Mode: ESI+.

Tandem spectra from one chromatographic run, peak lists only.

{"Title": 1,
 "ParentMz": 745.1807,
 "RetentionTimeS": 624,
 "m_z": [157.1243,244.1749,267.1781,271.8332,285.8511,409.7670,725.4898,725.8305,734.7137,737.4911,741.1756,741.5095,741.8348,742.5267,743.2000,743.3735,743.5064,745.1773],
 "relInt": [41,25,27,26,28,25,84,99,28,30,100,105,87,29,47,45,61,999]}

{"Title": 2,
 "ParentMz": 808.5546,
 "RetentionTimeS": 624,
 "m_z": [181.1311,197.1126,612.4097,646.1031,745.5187,759.5112,759.8431,787.5492,788.8746,789.2158,789.8650,804.5427,804.8823,805.2166,805.5646,806.5551,806.8969,808.5482],
 "relInt": [62,81,69,58,68,113,107,56,101,72,81,84,113,94,58,168,111,999]}

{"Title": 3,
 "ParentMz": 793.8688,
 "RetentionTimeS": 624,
 "m_z": [206.1454,336.9727,559.5163,682.2072,692.4190,700.8021,740.8385,745.3325,773.5892,774.5504,787.0438,789.5398,789.8741,790.2034,790.5364,791.5507,792.0612,793.8735],
 "relInt": [68,72,77,68,68,66,147,68,68,97,99,366,804,184,182,72,90,999]}

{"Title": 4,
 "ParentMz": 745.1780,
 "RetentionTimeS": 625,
 "m_z": [157.1209,175.1351,409.2681,438.7779,679.4511,692.9528,725.5035,725.8448,737.5035,741.1711,741.5043,741.8467,742.1769,742.5139,742.8414,743.1935,743.5259,745.1768],
 "relInt": [22,30,34,21,26,25,85,26,30,68,54,36,32,21,30,37,61,999]}

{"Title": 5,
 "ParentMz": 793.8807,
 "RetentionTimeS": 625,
 "m_z": [99.0820,175.1388,525.3557,726.1558,745.5159,774.5290,774.8756,780.5305,784.3703,789.5481,789.8743,790.2081,790.5251,790.8788,791.2693,791.9224,792.2159,793.8802],
 "relInt": [80,73,84,105,77,189,130,115,73,135,635,437,140,87,75,114,103,999]}

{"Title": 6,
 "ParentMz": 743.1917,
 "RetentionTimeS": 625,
 "m_z": [215.1535,325.2312,383.2873,447.2874,678.7356,718.4758,725.4879,726.1681,737.4628,739.5078,739.8483,739.9901,740.1722,740.5049,740.8405,741.0063,741.1854,741.5070],
 "relInt": [73,79,66,92,66,78,97,105,99,134,78,89,726,999,690,94,181,225]}

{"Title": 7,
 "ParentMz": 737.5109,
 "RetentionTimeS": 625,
 "m_z": [99.0784,108.0869,215.1411,267.1772,313.2028,447.2991,466.3082,496.3251,641.9233,681.4513,734.0264,734.1478,734.5323,734.8250,735.0683,735.1683,735.5024,735.8329],
 "relInt": [604,713,387,395,465,472,364,410,387,434,837,480,426,805,364,999,883,380]}

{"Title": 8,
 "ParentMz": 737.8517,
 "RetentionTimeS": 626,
 "m_z": [99.0789,101.0946,175.1487,247.1533,267.8413,325.2175,403.2573,467.3043,496.3246,525.8524,561.3613,733.5242,734.8214,735.0236,735.1550,735.4966,735.8271,736.1670],
 "relInt": [314,355,314,388,339,429,322,702,570,330,330,347,999,413,660,859,462,405]}

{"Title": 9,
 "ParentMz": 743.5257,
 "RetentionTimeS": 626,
 "m_z": [273.1863,447.2968,496.3196,496.8319,563.3738,621.4002,725.8363,726.1760,728.4412,737.4889,740.1714,740.2533,740.5029,740.6552,740.8323,741.1724,741.5060,741.5930],
 "relInt": [96,118,90,90,130,90,148,100,84,94,879,80,999,106,849,358,144,88]}

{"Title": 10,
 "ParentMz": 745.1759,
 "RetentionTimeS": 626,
 "m_z": [101.0993,115.0743,117.0888,306.2068,325.2133,437.7759,505.3330,661.4465,725.4968,725.8274,726.1667,740.8121,741.5218,742.5127,743.0016,743.1829,743.5323,745.1779],
 "relInt": [21,21,41,19,21,18,27,18,20,41,31,18,25,27,24,22,40,999]}

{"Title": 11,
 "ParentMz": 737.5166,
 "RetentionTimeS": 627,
 "m_z": [99.0815,101.0960,117.0922,267.1694,351.2223,438.2849,495.8253,524.3360,545.3702,554.9003,583.9062,734.0392,734.5280,734.8382,735.1536,735.4944,735.6052,735.8409],
 "relInt": [299,433,318,388,337,420,528,649,325,312,325,312,554,891,999,694,363,516]}

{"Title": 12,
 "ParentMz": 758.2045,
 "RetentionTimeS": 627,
 "m_z": [157.1181,394.2672,422.7704,467.3055,561.3695,607.4045,665.4330,743.2629,753.8033,754.4970,754.5649,754.8438,754.9885,755.1750,755.4581,755.5238,756.0438,758.2097],
 "relInt": [304,283,283,297,324,391,371,310,297,378,472,520,526,999,364,932,702,533]}

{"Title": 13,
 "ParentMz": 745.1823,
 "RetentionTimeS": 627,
 "m_z": [99.0818,273.1925,364.2494,383.2618,467.3100,563.3741,725.4891,725.8298,726.1675,737.5024,741.1769,741.5150,742.1575,742.8655,743.2032,743.3885,743.5400,745.1775],
 "relInt": [14,15,14,14,13,16,12,19,19,20,15,24,13,13,25,17,33,999]}

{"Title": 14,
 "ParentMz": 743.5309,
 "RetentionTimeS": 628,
 "m_z": [99.0813,302.2073,378.7944,409.2682,503.3161,555.4018,643.4077,716.4990,725.4946,729.2349,729.4894,740.0117,740.1691,740.2444,740.5108,740.8367,741.1766,743.5289],
 "relInt": [159,123,126,120,126,120,136,123,211,120,133,240,779,185,999,661,380,243]}

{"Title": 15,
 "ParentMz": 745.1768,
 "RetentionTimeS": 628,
 "m_z": [117.0903,157.1204,175.1331,196.1431,233.1711,267.1780,363.9221,383.9251,496.8300,525.8537,679.4636,725.5019,742.4923,742.7529,743.0002,743.1718,743.5215,745.1787],
 "relInt": [16,19,15,15,17,15,17,17,16,16,19,17,28,19,14,25,32,999]}

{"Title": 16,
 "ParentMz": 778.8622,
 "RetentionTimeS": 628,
 "m_z": [661.4325,677.4459,725.5149,725.8307,758.9900,759.5226,760.1818,774.5269,774.8654,775.0315,775.1954,775.5390,775.8549,776.1937,776.5306,776.8836,777.2078,778.8669],
 "relInt": [92,99,174,156,112,227,207,411,999,99,667,539,191,280,99,92,110,493]}

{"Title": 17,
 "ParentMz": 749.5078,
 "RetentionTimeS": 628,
 "m_z": [281.8488,394.2405,438.2915,505.3626,703.3923,725.8309,726.1631,745.1823,745.5148,745.8491,746.1810,746.5259,747.5006,747.5341],
 "relInt": [46,40,56,48,41,137,48,162,999,769,459,111,68,57]}

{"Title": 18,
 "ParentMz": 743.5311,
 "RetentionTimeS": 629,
 "m_z": [305.8687,313.2014,342.7168,363.9146,438.2991,439.2823,447.2956,467.3095,612.4029,639.4241,725.4945,740.0213,740.1710,740.2463,740.5065,740.6681,740.8343,741.5109],
 "relInt": [188,206,170,188,225,177,232,170,166,195,225,306,947,442,999,181,420,284]}

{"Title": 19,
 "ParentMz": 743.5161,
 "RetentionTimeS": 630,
 "m_z": [99.0825,186.1218,244.1659,447.2912,496.3286,554.3737,563.3792,641.4279,737.5104,740.1704,740.2425,740.5029,740.7417,740.8530,741.0327,741.1668,741.5239,743.5199],
 "relInt": [321,279,279,270,353,270,297,256,502,502,316,999,274,404,256,748,488,344]}
